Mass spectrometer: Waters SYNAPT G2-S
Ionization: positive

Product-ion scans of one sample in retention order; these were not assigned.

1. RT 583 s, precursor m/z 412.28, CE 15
abundant [> 33 %]: 133.10, 145.10, 147.11, 159.12, 199.14, 209.13, 319.23, 320.24, 337.25, 412.27
less abundant [8–33 %]: 131.08, 157.10, 171.11, 183.11, 185.13, 197.13, 201.16, 213.16, 227.14, 295.24, 319.24, 338.25

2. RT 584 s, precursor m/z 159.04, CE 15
abundant [> 33 %]: 113.01, 159.04
less abundant [8–33 %]: 78.98, 86.06, 103.02, 105.07, 111.02, 111.15, 115.02, 118.00, 119.68, 128.06, 141.77, 148.23

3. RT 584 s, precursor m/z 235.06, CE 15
abundant [> 33 %]: 123.07, 138.95, 156.96, 159.05, 165.07, 184.12, 195.11, 206.10, 220.12
less abundant [8–33 %]: 59.15, 98.64, 134.12, 138.73, 164.96, 171.15, 181.09, 190.98

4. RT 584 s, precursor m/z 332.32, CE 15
abundant [> 33 %]: 91.05, 138.95, 261.05, 332.32
less abundant [8–33 %]: 122.95, 126.93, 140.96, 156.96, 159.04, 162.99, 164.96, 186.99, 190.98, 194.97, 201.00, 219.01, 233.03, 240.26, 240.27, 282.72, 292.71, 303.46

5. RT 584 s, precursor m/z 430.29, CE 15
abundant [> 33 %]: 157.10, 209.13, 211.14, 319.24, 337.25, 412.28, 413.28
less abundant [8–33 %]: 76.04, 105.07, 107.08, 131.08, 143.08, 171.11, 183.11, 185.13, 197.13, 201.16, 210.13, 213.16, 213.16, 227.14, 295.23

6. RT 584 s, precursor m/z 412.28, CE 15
abundant [> 33 %]: 91.05, 105.07, 129.07, 131.08, 141.07, 143.08, 157.10, 159.11, 171.11, 199.14, 209.13, 211.15, 213.16, 319.23, 320.24, 337.24, 337.25, 412.27, 412.28
less abundant [8–33 %]: 142.08, 145.10, 183.11

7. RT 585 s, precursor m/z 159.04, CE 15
abundant [> 33 %]: 62.99, 78.98, 88.02, 113.00, 113.96, 117.00, 117.07, 129.03, 131.01, 141.03, 145.09, 159.04
less abundant [8–33 %]: 103.02, 115.02, 118.00, 144.53

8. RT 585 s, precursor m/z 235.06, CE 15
abundant [> 33 %]: 138.95, 139.95, 159.04, 174.98, 179.08, 206.11
less abundant [8–33 %]: 105.07, 117.00, 120.94, 143.08, 148.97, 165.06, 210.08, 235.06

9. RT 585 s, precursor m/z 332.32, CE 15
abundant [> 33 %]: 240.26, 332.32
less abundant [8–33 %]: 91.05, 122.95, 138.95, 156.96, 159.04, 164.96, 202.00, 202.98, 219.01
low abundance [≤ 8 %]: 78.98, 138.95, 148.97, 162.98, 174.97, 197.13, 203.02, 219.01, 220.01, 241.27, 262.06

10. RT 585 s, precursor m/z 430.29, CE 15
abundant [> 33 %]: 171.11, 209.13, 319.24, 337.24, 412.28
less abundant [8–33 %]: 105.07, 133.10, 143.08, 147.11, 157.10, 183.11, 185.13, 189.16, 197.13, 199.14, 211.14, 213.16, 227.14, 227.17, 241.15, 338.25, 413.27

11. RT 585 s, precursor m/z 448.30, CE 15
abundant [> 33 %]: 209.13, 213.16, 319.24, 337.24, 412.27
less abundant [8–33 %]: 76.04, 105.07, 145.10, 155.08, 157.10, 169.10, 171.11, 183.11, 192.16, 199.14, 210.13, 211.14, 237.16, 277.19, 320.24, 413.27, 413.29

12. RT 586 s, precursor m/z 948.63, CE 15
abundant [> 33 %]: 412.28, 430.29, 466.31, 931.61
less abundant [8–33 %]: 337.25, 413.28, 431.29, 448.30, 449.30, 467.31, 932.61
low abundance [≤ 8 %]: 319.24, 414.28, 933.60, 933.62, 948.63

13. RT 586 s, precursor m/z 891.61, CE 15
abundant [> 33 %]: 412.28, 430.29, 466.31
less abundant [8–33 %]: 337.25, 413.28, 431.29, 448.30, 449.30, 467.31
low abundance [≤ 8 %]: 319.23, 319.24, 338.25, 414.28, 874.58, 875.59

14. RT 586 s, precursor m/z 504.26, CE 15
abundant [> 33 %]: 504.26
low abundance [≤ 8 %]: 176.99, 215.00, 299.00, 318.98, 353.45, 355.25, 377.41, 391.05, 394.13, 403.21, 406.22, 410.06, 414.39, 441.39, 446.84, 447.22, 447.23, 449.30, 455.36, 499.34, 504.52

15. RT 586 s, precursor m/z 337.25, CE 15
abundant [> 33 %]: 209.13, 337.24
less abundant [8–33 %]: 131.08, 140.95, 145.09, 155.08, 167.08, 169.10, 179.08, 193.10, 194.10, 194.10, 195.11, 199.14, 210.13, 211.14, 213.12, 227.14, 319.23, 319.24, 320.24, 321.14

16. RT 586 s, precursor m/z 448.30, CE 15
abundant [> 33 %]: 171.11, 209.13, 319.24, 337.24, 412.28, 413.28
less abundant [8–33 %]: 119.08, 131.08, 143.08, 145.10, 147.11, 157.10, 183.11, 185.13, 199.14, 199.15, 210.13, 225.16, 227.13, 239.18, 320.24, 338.25

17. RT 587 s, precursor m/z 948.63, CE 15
abundant [> 33 %]: 412.28, 430.29, 466.31, 931.61
less abundant [8–33 %]: 337.25, 413.28, 431.29, 448.30, 467.31, 932.61
low abundance [≤ 8 %]: 319.24, 338.25, 414.28, 449.30, 468.32, 933.61, 948.63

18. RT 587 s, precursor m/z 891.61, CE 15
abundant [> 33 %]: 412.27, 430.29, 448.30, 466.31
less abundant [8–33 %]: 337.25, 413.28, 431.29, 449.30, 467.31, 874.58
low abundance [≤ 8 %]: 319.23, 320.24, 338.25, 432.29, 483.33, 875.57, 875.59, 876.59, 891.61

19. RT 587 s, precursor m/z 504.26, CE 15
abundant [> 33 %]: 504.26
low abundance [≤ 8 %]: 96.92, 122.97, 131.01, 220.99, 260.99, 320.32, 345.03, 347.02, 366.19, 376.91, 404.21, 417.06, 440.24, 441.24, 450.65, 451.22, 472.47, 487.25, 488.12, 489.08, 504.20

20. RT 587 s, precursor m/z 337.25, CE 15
abundant [> 33 %]: 209.13
less abundant [8–33 %]: 143.08, 157.10, 171.11, 179.08, 183.11, 194.11, 197.13, 210.13, 223.14, 227.14, 293.23, 319.24, 337.24
low abundance [≤ 8 %]: 117.07, 155.08, 160.12, 180.09, 210.14, 235.14, 320.24, 337.26

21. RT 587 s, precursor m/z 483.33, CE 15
abundant [> 33 %]: 337.25, 412.28
less abundant [8–33 %]: 209.13, 213.16, 227.14, 319.24, 320.24, 338.25, 413.28, 430.29
low abundance [≤ 8 %]: 143.08, 157.10, 158.08, 159.11, 171.11, 185.13, 199.14, 225.16, 227.18, 338.25, 414.28, 431.29

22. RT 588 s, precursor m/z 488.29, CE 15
abundant [> 33 %]: 488.29
less abundant [8–33 %]: 470.28
low abundance [≤ 8 %]: 77.24, 89.04, 132.14, 154.38, 175.85, 229.15, 255.03, 304.11, 337.24, 358.11, 385.72, 395.24, 413.25, 413.26, 414.26, 434.24, 470.33, 472.29, 488.02, 488.26

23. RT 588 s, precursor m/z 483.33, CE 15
abundant [> 33 %]: 337.25, 412.28
less abundant [8–33 %]: 209.13, 319.24, 338.25, 413.28, 430.29
low abundance [≤ 8 %]: 145.10, 157.10, 158.08, 159.11, 171.11, 183.11, 199.14, 210.13, 213.16, 225.16, 227.14, 227.18, 293.22, 320.24, 431.29

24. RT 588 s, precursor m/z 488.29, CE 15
abundant [> 33 %]: 488.29
less abundant [8–33 %]: 413.26, 470.28
low abundance [≤ 8 %]: 86.01, 225.89, 257.20, 263.14, 268.73, 337.25, 341.70, 406.33, 414.26, 434.25, 452.26, 454.28, 460.23, 471.28, 471.29, 477.75, 488.10, 488.23, 488.43

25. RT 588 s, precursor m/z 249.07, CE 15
abundant [> 33 %]: 55.44, 57.86, 58.73, 66.47, 78.98, 79.13, 83.76, 88.34, 89.69, 94.15, 145.10, 150.08, 173.44, 186.81, 197.72, 197.86, 204.64, 208.94, 218.61, 228.93, 245.36, 246.29

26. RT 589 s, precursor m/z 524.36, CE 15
abundant [> 33 %]: 59.06, 62.08, 135.02, 148.47, 250.94, 255.14, 311.08, 321.28, 393.58, 414.57, 418.92, 447.64, 452.85, 454.21, 461.13, 466.47, 510.43, 510.62, 510.77
less abundant [8–33 %]: 263.83, 353.42, 524.23

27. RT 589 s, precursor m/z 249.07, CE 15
abundant [> 33 %]: 59.17, 102.82, 155.66, 171.11, 190.78, 191.00, 191.77, 212.91, 214.06

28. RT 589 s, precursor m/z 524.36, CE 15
abundant [> 33 %]: 137.60, 139.11, 209.13, 225.17, 290.67, 339.13, 366.91, 392.06, 406.22, 410.97, 430.28, 431.84, 461.30, 489.96, 494.34, 507.12, 522.70, 524.35, 524.59

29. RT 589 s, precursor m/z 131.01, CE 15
abundant [> 33 %]: 57.09, 60.14, 61.07, 64.11, 73.84, 76.48, 77.89, 79.33, 80.41, 81.24, 82.24, 84.44, 85.24, 98.27, 100.73, 101.04, 103.05, 105.21, 108.37, 109.88, 113.68, 131.08

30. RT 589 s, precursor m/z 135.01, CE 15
abundant [> 33 %]: 69.72, 89.42, 116.30, 135.01, 135.01

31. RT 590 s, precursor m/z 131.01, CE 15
abundant [> 33 %]: 99.05, 106.20

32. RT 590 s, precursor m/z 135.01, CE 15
abundant [> 33 %]: 102.76

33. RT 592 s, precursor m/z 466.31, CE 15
abundant [> 33 %]: 100.70, 105.07, 126.01, 127.08, 144.00, 147.57, 154.52, 160.93, 175.82, 204.19, 235.64, 245.57, 255.35, 266.43, 280.89, 291.55, 303.36, 348.57, 362.20, 379.46, 446.03, 462.05

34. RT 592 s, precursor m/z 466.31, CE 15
abundant [> 33 %]: 133.10, 183.11, 209.13, 216.21, 246.30, 254.63, 269.20, 278.77, 280.89, 295.03, 319.24, 337.25, 358.38, 408.37, 412.27
less abundant [8–33 %]: 132.09, 145.10, 179.21, 188.14, 319.23, 383.24, 447.10

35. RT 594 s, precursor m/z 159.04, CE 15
abundant [> 33 %]: 54.94, 58.61, 61.34, 62.64, 75.68, 102.89, 105.66, 117.00, 128.72, 141.03, 149.67
less abundant [8–33 %]: 62.99, 66.94, 79.22, 86.58, 103.02, 108.17, 111.02, 120.55, 136.84, 143.03, 159.04

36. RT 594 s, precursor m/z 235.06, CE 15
abundant [> 33 %]: 138.95, 164.96, 183.21, 194.97, 235.05
less abundant [8–33 %]: 56.13, 62.99, 68.53, 117.00, 130.80, 149.62, 160.04, 174.99, 190.98, 202.00, 216.92, 235.06, 235.14

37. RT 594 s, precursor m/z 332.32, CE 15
abundant [> 33 %]: 240.26, 332.32
less abundant [8–33 %]: 91.05, 122.95, 138.95, 156.96, 241.26, 261.06
low abundance [≤ 8 %]: 79.05, 92.06, 121.94, 140.97, 159.04, 163.98, 172.97, 174.98, 180.99, 182.99, 194.97, 194.97, 201.00, 257.52

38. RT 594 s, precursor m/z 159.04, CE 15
abundant [> 33 %]: 85.01, 88.03, 89.01, 105.03, 113.00, 115.02, 117.00, 131.05, 141.03
less abundant [8–33 %]: 103.16, 105.00, 143.03

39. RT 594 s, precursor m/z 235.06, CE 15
abundant [> 33 %]: 138.95, 200.09, 235.06
less abundant [8–33 %]: 78.98, 79.88, 92.96, 108.60, 122.95, 135.01, 140.95, 158.95, 164.97, 165.07, 170.03, 194.97

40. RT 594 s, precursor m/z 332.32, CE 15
abundant [> 33 %]: 240.26, 332.32
less abundant [8–33 %]: 91.05, 122.95, 138.95, 201.00, 219.01, 241.27, 261.05
low abundance [≤ 8 %]: 83.57, 117.00, 136.97, 138.94, 146.99, 164.97, 174.30, 177.00, 185.49, 202.98, 203.98, 262.06, 277.20

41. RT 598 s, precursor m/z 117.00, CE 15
abundant [> 33 %]: 52.42, 56.21, 56.52, 58.12, 58.23, 63.26, 69.60, 71.69, 74.10, 76.88, 76.99, 78.57, 84.00, 84.38, 88.30, 96.68, 99.25, 107.74
less abundant [8–33 %]: 53.34, 89.47, 102.04

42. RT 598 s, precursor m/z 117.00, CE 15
abundant [> 33 %]: 69.15, 79.85, 106.39
less abundant [8–33 %]: 102.61, 117.06

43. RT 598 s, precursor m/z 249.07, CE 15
abundant [> 33 %]: 57.20, 79.29, 81.43, 89.30, 89.99, 107.24, 114.77, 136.58, 142.88, 146.88, 152.96, 159.59, 160.07, 162.52, 184.21, 192.96, 204.93, 218.49, 231.07, 232.67, 233.56, 243.58

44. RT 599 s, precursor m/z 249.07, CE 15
abundant [> 33 %]: 123.45, 194.90, 197.10, 216.89, 228.79
less abundant [8–33 %]: 76.33, 78.98, 101.01, 107.96, 199.27, 211.59, 233.69, 249.07

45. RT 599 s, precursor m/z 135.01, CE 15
abundant [> 33 %]: 50.45, 55.96, 69.49, 72.16, 74.69, 79.41, 79.59, 105.23, 113.94, 119.91
less abundant [8–33 %]: 52.42, 56.55, 69.44, 76.39, 78.98, 82.40, 97.11, 97.92, 98.50, 104.67, 108.83, 124.59

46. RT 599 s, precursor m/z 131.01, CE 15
abundant [> 33 %]: 66.20, 83.50, 103.02, 113.00

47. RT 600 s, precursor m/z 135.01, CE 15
abundant [> 33 %]: 113.10

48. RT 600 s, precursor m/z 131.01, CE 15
abundant [> 33 %]: 76.58, 102.26
less abundant [8–33 %]: 95.22

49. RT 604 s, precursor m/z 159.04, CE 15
abundant [> 33 %]: 52.93, 58.95, 62.99, 82.22, 88.02, 103.02, 113.00, 117.00, 127.02
less abundant [8–33 %]: 52.71, 59.43, 66.51, 76.32, 78.98, 86.99, 95.29, 98.79, 117.01, 118.86, 144.87, 150.11, 159.04

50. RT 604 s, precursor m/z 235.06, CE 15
abundant [> 33 %]: 110.08, 138.95, 156.96, 172.97, 235.05
less abundant [8–33 %]: 51.03, 70.87, 107.66, 117.00, 158.96, 183.99, 198.92, 209.99, 220.00, 222.76

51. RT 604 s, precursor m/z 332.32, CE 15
abundant [> 33 %]: 240.26, 332.32
less abundant [8–33 %]: 91.05, 122.95, 138.95, 156.96, 162.98, 219.01, 241.27, 261.06
low abundance [≤ 8 %]: 81.07, 103.05, 108.70, 154.98, 158.97, 159.04, 164.96, 181.00, 183.99, 190.98, 201.00, 308.85

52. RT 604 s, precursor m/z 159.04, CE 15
abundant [> 33 %]: 89.01, 90.01, 111.02, 115.02, 117.00, 118.03, 159.04
less abundant [8–33 %]: 78.98

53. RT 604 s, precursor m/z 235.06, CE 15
abundant [> 33 %]: 58.63, 109.08, 139.96, 141.04, 156.96
less abundant [8–33 %]: 122.95, 138.95, 139.95, 148.97, 159.38, 193.43, 194.98, 217.27, 235.06

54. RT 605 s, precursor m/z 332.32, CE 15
abundant [> 33 %]: 138.95, 240.26, 332.32
less abundant [8–33 %]: 91.05, 122.95, 148.97, 162.98, 219.01, 241.27, 261.06
low abundance [≤ 8 %]: 132.99, 140.97, 174.98, 181.04, 190.98, 191.98, 194.97, 205.83, 220.99, 221.03, 241.26, 316.17

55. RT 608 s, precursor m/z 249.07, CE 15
abundant [> 33 %]: 57.02, 57.80, 57.83, 60.36, 69.23, 70.43, 74.50, 76.04, 79.82, 83.07, 87.24, 102.79, 105.17, 122.45, 150.73, 153.66, 164.74, 193.38, 201.94, 216.09, 234.25, 240.41

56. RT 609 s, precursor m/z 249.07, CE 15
abundant [> 33 %]: 118.95, 128.03, 138.95, 172.21, 204.32, 217.05, 230.33, 235.11
less abundant [8–33 %]: 56.39, 164.45

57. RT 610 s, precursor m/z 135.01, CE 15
abundant [> 33 %]: 52.34, 54.15, 55.97, 56.45, 57.55, 58.82, 61.25, 63.68, 106.70, 108.67, 110.15, 123.01, 124.02, 125.36, 127.44
less abundant [8–33 %]: 54.95, 87.14, 93.22

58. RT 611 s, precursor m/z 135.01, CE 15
abundant [> 33 %]: 71.82, 77.73, 78.00, 84.03, 125.86

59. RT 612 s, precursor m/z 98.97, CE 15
abundant [> 33 %]: 52.03, 54.78, 59.28, 59.32, 60.88, 65.42, 69.03, 69.08, 74.52, 75.25, 75.64, 79.19, 83.83, 91.01
less abundant [8–33 %]: 52.54, 65.09, 68.41, 68.49, 80.96, 85.30

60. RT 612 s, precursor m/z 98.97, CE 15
abundant [> 33 %]: 74.85
